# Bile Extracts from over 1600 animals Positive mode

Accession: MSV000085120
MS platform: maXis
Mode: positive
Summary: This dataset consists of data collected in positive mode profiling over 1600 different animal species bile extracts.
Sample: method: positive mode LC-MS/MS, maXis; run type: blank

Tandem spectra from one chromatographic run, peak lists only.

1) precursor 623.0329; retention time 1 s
strong (>30%): 477.9893 540.0067 558.0176 623.0326
medium (5-30%): 269.9346 287.9504 289.9453 329.9575 331.9543 333.9484 351.9602 353.9507 393.9706 413.9733 415.9731 455.9872 457.9855 475.9937 541.0092
weak (<5%): 290.0056 290.9292 291.9422 292.9231 352.9442 354.9376 373.9653 391.9753 395.9665 411.9793 478.9901

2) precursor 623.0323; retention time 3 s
strong (>30%): 477.9875 540.0064 558.0147 623.0320
medium (5-30%): 289.9419 331.9554 351.9591 393.9711 413.9780 415.9715 455.9860 457.9747 475.9934 541.0078
weak (<5%): 125.9932 204.9746 245.9365 287.9429 290.9283 291.9391 353.9554 371.9683 373.9688 395.9682 411.9741 414.9591 478.9871 559.0217

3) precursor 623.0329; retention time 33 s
strong (>30%): 477.9875 540.0060 558.0184 623.0321
medium (5-30%): 125.9905 287.9441 289.9449 331.9522 351.9621 353.9555 393.9705 413.9774 415.9729 455.9895 457.9817 475.9945 541.0037
weak (<5%): 204.9738 245.9374 269.9351 290.9247 291.9396 309.9529 333.9549 349.9599 352.9426 373.9681 395.9644 478.9884 559.0200

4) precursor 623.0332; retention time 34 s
strong (>30%): 477.9893 540.0067 558.0177 623.0313
medium (5-30%): 289.9434 329.9589 331.9527 351.9566 393.9707 413.9798 415.9728 455.9881 457.9898 475.9947 541.0103
weak (<5%): 204.9711 245.9392 269.9375 287.9439 290.9238 333.9473 353.9416 373.9684 391.9757 395.9682 416.9645 478.9924 559.0206

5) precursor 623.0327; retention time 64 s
strong (>30%): 477.9890 540.0061 558.0179 623.0327
medium (5-30%): 289.9415 291.9367 331.9540 333.9510 351.9617 353.9518 393.9728 395.9662 413.9754 415.9713 455.9873 475.9936 541.0093
weak (<5%): 287.9522 290.9276 311.9452 329.9581 349.9604 352.9461 373.9670 391.9734 411.9818 457.9741 477.0007 478.9868 559.0083 602.0180

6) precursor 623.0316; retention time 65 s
strong (>30%): 477.9912 540.0056 558.0137 623.0303
medium (5-30%): 289.9448 291.9376 331.9524 351.9590 393.9680 413.9740 415.9716 455.9865 457.9801 475.9941 541.0129
weak (<5%): 245.9349 269.9351 287.9481 290.9249 292.9200 309.9525 329.9515 333.9474 352.9435 353.9560 371.9700 373.9644 391.9788 395.9698 414.9649 416.9586 478.9867 559.0164 602.0227

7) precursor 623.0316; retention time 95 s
strong (>30%): 477.9870 540.0060 558.0165 623.0323
medium (5-30%): 289.9431 331.9543 351.9598 393.9691 413.9766 415.9725 455.9845 457.9813 475.9945 478.9825 541.0089
weak (<5%): 245.9352 267.9407 287.9460 290.9269 291.9373 329.9594 333.9488 353.9534 371.9690 373.9658 391.9779 395.9677 493.9999 559.0183

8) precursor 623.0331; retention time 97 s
strong (>30%): 477.9898 540.0063 558.0159 623.0319
medium (5-30%): 269.9387 289.9466 291.9379 331.9540 351.9618 393.9702 395.9682 413.9756 415.9757 455.9883 457.9843 475.9915 541.0063
weak (<5%): 125.9894 287.9474 290.9279 329.9543 353.9583 414.9692 478.9832

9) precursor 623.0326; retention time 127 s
strong (>30%): 477.9881 540.0061 558.0191 623.0310
medium (5-30%): 289.9445 291.9405 331.9540 351.9600 353.9577 373.9641 393.9686 413.9762 415.9739 455.9831 457.9868 475.9940 478.9875 541.0117
weak (<5%): 125.9892 245.9388 248.9834 269.9362 274.9318 287.9490 290.9256 309.9500 311.9471 329.9561 333.9462 352.9476 371.9677 416.9485 559.0096

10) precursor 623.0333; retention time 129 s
strong (>30%): 477.9901 540.0057 558.0187 623.0280
medium (5-30%): 289.9445 331.9545 333.9498 351.9619 353.9525 373.9615 393.9713 413.9763 415.9735 455.9893 475.9950 541.0067
weak (<5%): 204.9763 269.9354 290.9271 291.9381 311.9512 329.9611 352.9445 395.9711 416.9686 457.9810 478.9861 559.0264

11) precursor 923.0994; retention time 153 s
strong (>30%): 301.0705
medium (5-30%): 302.0734 303.0650

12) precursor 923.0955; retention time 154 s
strong (>30%): 301.0717
medium (5-30%): 226.0323 302.0765 303.0806 323.0634
weak (<5%): 790.0150

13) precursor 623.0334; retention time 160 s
strong (>30%): 477.9886 540.0047 558.0186 623.0320
medium (5-30%): 269.9379 289.9453 291.9357 311.9427 331.9543 351.9549 373.9631 393.9699 413.9761 415.9708 455.9888 457.9780 475.9911 541.0089
weak (<5%): 245.9389 267.9438 290.9289 329.9566 333.9478 349.9634 352.9444 353.9516 391.9664 395.9648 478.9806

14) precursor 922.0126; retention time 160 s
strong (>30%): 301.0719
medium (5-30%): 302.0790 922.0087

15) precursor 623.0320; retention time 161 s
strong (>30%): 477.9889 540.0069 623.0309
medium (5-30%): 269.9380 287.9433 289.9437 331.9513 351.9595 353.9533 393.9706 413.9761 415.9729 455.9883 457.9767 475.9934 541.0072 558.0193
weak (<5%): 125.9853 204.9754 290.9264 291.9429 309.9510 311.9459 329.9583 333.9531 349.9648 352.9450 373.9621 391.9715 411.9825 416.9574 478.9826 559.0210

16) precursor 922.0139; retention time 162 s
strong (>30%): 301.0730 922.0164
medium (5-30%): 302.0840
weak (<5%): 301.1341 303.0835 303.2287 622.0326 644.0015

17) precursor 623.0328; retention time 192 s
strong (>30%): 477.9893 540.0043 558.0150 623.0325
medium (5-30%): 269.9359 331.9526 351.9636 393.9695 413.9752 415.9697 455.9891 457.9859 475.9924 541.0068 559.0166
weak (<5%): 125.9912 267.9414 287.9442 289.9413 290.9288 291.9338 329.9558 333.9478 352.9462 353.9580 395.9680 416.9556 478.9844

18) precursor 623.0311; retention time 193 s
strong (>30%): 477.9884 540.0054 623.0330
medium (5-30%): 287.9480 289.9384 331.9531 351.9579 353.9555 393.9706 413.9742 415.9707 455.9876 457.9823 475.9919 541.0086 558.0165 559.0230
weak (<5%): 125.9932 204.9762 245.9365 267.9404 269.9346 290.9230 291.9334 309.9510 311.9502 329.9586 333.9423 349.9683 352.9456 373.9613 391.9788 395.9704 411.9723 478.9887

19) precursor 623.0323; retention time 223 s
strong (>30%): 477.9903 540.0070 558.0148 623.0319
medium (5-30%): 168.0009 287.9481 289.9420 291.9397 331.9542 351.9588 353.9560 393.9700 395.9651 413.9776 415.9735 455.9886 457.9807 475.9928 541.0128
weak (<5%): 125.9895 269.9366 290.9275 311.9486 329.9561 333.9508 352.9466 373.9651 478.9770 539.8813 559.0207

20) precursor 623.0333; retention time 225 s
strong (>30%): 477.9884 540.0047 558.0187 623.0314
medium (5-30%): 287.9449 289.9415 331.9553 351.9610 393.9666 413.9799 415.9761 455.9863 457.9824 475.9929 541.0030
weak (<5%): 269.9335 274.9337 290.9248 329.9598 353.9547 371.9667 373.9586 391.9771 395.9666 478.9853 539.8907 559.0195 602.0182

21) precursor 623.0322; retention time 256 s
strong (>30%): 477.9886 540.0068 558.0153 623.0325
medium (5-30%): 269.9375 287.9492 291.9346 331.9554 351.9634 353.9546 393.9693 413.9769 415.9709 455.9889 457.9870 475.9927 478.9890 541.0083 559.0145
weak (<5%): 125.9920 204.9706 247.9336 248.9794 289.9405 290.0068 290.9308 309.9500 329.9566 333.9479 349.9614 371.9669 373.9647 395.9687 411.9769 494.0051 602.0201

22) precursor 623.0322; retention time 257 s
strong (>30%): 477.9876 540.0070 558.0173 623.0330
medium (5-30%): 289.9390 331.9487 351.9605 393.9703 413.9751 415.9733 416.9578 455.9873 457.9769 475.9926 478.9899 541.0067
weak (<5%): 204.9712 269.9346 290.9312 291.9382 292.9214 329.9600 333.9484 353.9559 371.9710 373.9595 395.9651 455.9358 559.0289

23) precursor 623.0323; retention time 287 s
strong (>30%): 477.9869 540.0077 558.0198 623.0316
medium (5-30%): 289.9416 290.9251 291.9423 331.9542 351.9618 393.9738 413.9757 415.9721 455.9873 475.9940 478.9868 541.0095
weak (<5%): 125.9921 168.0060 269.9327 287.9508 311.9453 329.9647 333.9536 349.9579 352.9445 353.9534 395.9665 416.9556 457.9842 559.0221 602.0307

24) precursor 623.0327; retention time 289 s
strong (>30%): 477.9887 540.0054 558.0178 623.0338
medium (5-30%): 269.9397 289.9475 290.9275 329.9591 331.9524 351.9556 393.9694 413.9737 415.9692 455.9832 457.9806 475.9925 541.0099
weak (<5%): 125.9926 204.9727 267.9383 274.9315 287.9462 291.9394 292.9253 333.9477 349.9597 353.9581 371.9716 373.9653 395.9594 416.9598 433.9809 478.9725 559.0228

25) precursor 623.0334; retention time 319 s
strong (>30%): 540.0063 558.0191 623.0327
medium (5-30%): 287.9456 289.9447 290.9251 329.9596 331.9521 349.9626 351.9579 353.9564 373.9672 393.9691 413.9771 415.9740 455.9873 457.9821 475.9931 477.9917 541.0082 559.0325
weak (<5%): 125.9916 204.9720 245.9386 247.9348 269.9378 291.9322 311.9479 414.9589 478.9818 558.9988

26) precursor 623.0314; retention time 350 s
strong (>30%): 393.9729 477.9864 540.0060 558.0143 623.0353
medium (5-30%): 287.9495 289.9420 291.9403 331.9513 333.9481 351.9601 353.9554 413.9787 415.9679 455.9865 457.9837 475.9923 541.0104 559.0095
weak (<5%): 204.9716 246.9248 269.9392 274.9278 290.9168 309.9541 329.9511 349.9612 352.9460 354.9396 373.9644 411.9778 416.9661 476.9873 478.9804 493.9964 542.0134

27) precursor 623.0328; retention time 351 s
strong (>30%): 477.9901 540.0068 558.0153 623.0317
medium (5-30%): 245.9375 269.9406 287.9519 289.9472 329.9566 331.9539 333.9489 351.9549 373.9566 393.9680 413.9753 415.9745 455.9884 457.9720 475.9940 541.0112
weak (<5%): 247.9352 288.9233 290.9261 291.9344 292.9392 309.9409 311.9437 352.9548 353.9552 354.9443 395.9661 411.9861 414.9808 478.9928 539.8708 559.0262

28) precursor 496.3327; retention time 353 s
strong (>30%): 184.0718
medium (5-30%): 104.1075 124.9974 163.0220 185.0738 256.9746 258.1035 313.2757 496.3360
weak (<5%): 334.9891

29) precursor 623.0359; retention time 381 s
strong (>30%): 477.9902 540.0076 558.0192 623.0322
medium (5-30%): 287.9400 289.9435 292.9247 311.9478 331.9571 351.9598 353.9491 373.9648 393.9710 395.9681 413.9791 415.9700 455.9890 475.9929 478.9881 539.8987 541.0154 559.0287
weak (<5%): 206.9698 245.9384 247.9297 247.9996 269.9404 274.9298 288.9299 309.9534 349.9679 352.9485 354.9429 414.9602 457.9771 602.0233

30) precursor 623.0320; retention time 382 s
strong (>30%): 477.9849 540.0057 558.0125 623.0329
medium (5-30%): 269.9412 287.9500 289.9437 291.9355 329.9574 331.9550 351.9636 393.9696 395.9634 413.9770 415.9732 455.9879 475.9918 541.0106
weak (<5%): 125.9893 247.9347 290.9316 292.9240 309.9522 311.9388 333.9464 349.9624 352.9394 353.9461 373.9512 373.9740 411.9792 416.9595 457.9844 478.9965 542.0107 559.0010

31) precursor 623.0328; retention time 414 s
strong (>30%): 540.0055 558.0154 623.0320
medium (5-30%): 287.9460 289.9470 309.9519 311.9461 329.9573 331.9494 333.9484 349.9627 351.9646 352.9403 353.9517 393.9707 413.9748 415.9666 455.9889 475.9964 477.9857 478.9899 539.9178 541.0081 559.0165
weak (<5%): 204.9663 245.9395 248.9759 274.9342 291.9355 292.9208 371.9708 373.9647 395.9734 414.9703 435.9805 557.9390

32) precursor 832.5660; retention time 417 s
strong (>30%): 184.0733
medium (5-30%): 146.9823 200.9546 355.0667 489.2376 627.5244 649.5276 773.5115 775.4788 775.5806
weak (<5%): 147.9871 270.9904 341.3066 459.2172

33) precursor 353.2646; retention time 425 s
strong (>30%): 184.0722 264.2672
medium (5-30%): 125.0017 184.0081 185.0789 265.2759

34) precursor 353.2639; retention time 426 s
strong (>30%): 184.0721 264.2704
medium (5-30%): 98.9861 104.0986 107.1084 124.9989 135.0492 185.0806 265.2751
weak (<5%): 266.2724

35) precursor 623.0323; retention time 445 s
strong (>30%): 477.9888 540.0041 558.0128 623.0299
medium (5-30%): 269.9331 289.9442 291.9429 329.9547 331.9533 351.9558 352.9526 353.9573 371.9602 393.9705 395.9636 411.9795 413.9770 415.9778 455.9848 457.9833 475.9918 539.9076 541.0075
weak (<5%): 208.9707 245.9369 248.9762 287.9495 290.9268 292.9248 309.9513 333.9539 394.9548 456.9813 458.9779 478.9487 478.9813

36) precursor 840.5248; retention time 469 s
strong (>30%): 184.0728
medium (5-30%): 146.9792 148.9786 164.9938 175.9561 185.0533 185.0801 226.9546 247.0207 266.8595 467.2547 598.5077 599.4837 600.5059 633.5839 637.2147 654.6206 655.5955 723.4921 723.5459 724.4953 727.5849 778.6097 779.6157 780.5272 782.4597 782.5448 783.5799 784.5757 838.5834 838.6840

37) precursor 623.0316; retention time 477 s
strong (>30%): 477.9891 540.0055 558.0123 623.0316
medium (5-30%): 289.9392 290.9182 329.9487 331.9466 351.9590 353.9500 373.9579 393.9689 413.9724 415.9678 455.9847 457.9849 475.9952 540.9934 559.0189
weak (<5%): 204.9707 268.9253 269.9336 274.9451 287.9447 291.9399 333.9483 352.9444 371.9441 391.9571 393.8745 395.9618 413.9164 414.9624 456.9893 494.0187 539.8785

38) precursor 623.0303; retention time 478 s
strong (>30%): 477.9837 540.0094 558.0140 623.0333
medium (5-30%): 125.9912 267.9340 269.9388 288.9198 289.9454 290.9256 291.9404 311.9507 316.9418 329.9582 331.9557 333.9572 351.9543 373.9720 393.9668 395.9760 413.9650 415.9727 455.9866 457.9608 475.9938 476.9952 478.9845 540.9990
weak (<5%): 204.9729 292.9135 352.9448 371.9531 414.9727 457.9885 539.8431 559.0278

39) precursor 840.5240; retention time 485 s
strong (>30%): 184.0738
medium (5-30%): 146.9853 147.9788 185.0752 226.9528 362.9199 577.5190 598.4977 599.4927 654.6038 655.5726 656.6149 723.4657 723.5101 778.5692 778.6118 779.5943 782.4902 782.5678 783.5162 783.5704 837.6299 837.6833
weak (<5%): 161.9785 200.9483 247.0259 307.1350 370.3504 516.9487 532.2738 592.7720 597.5039 598.5336 697.7166 779.5532

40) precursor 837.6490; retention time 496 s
strong (>30%): 184.0732
medium (5-30%): 146.9818 185.0759 186.0789 226.9564 651.5248 652.5974 653.6093 654.5765 654.6210 655.6176 776.5961 779.6261
weak (<5%): 124.9985 135.0026 185.0527 304.8107 372.0767 577.5171 597.4763 650.5530 651.5695 723.4986 724.5303 778.6332 782.5173 834.6021 835.6794
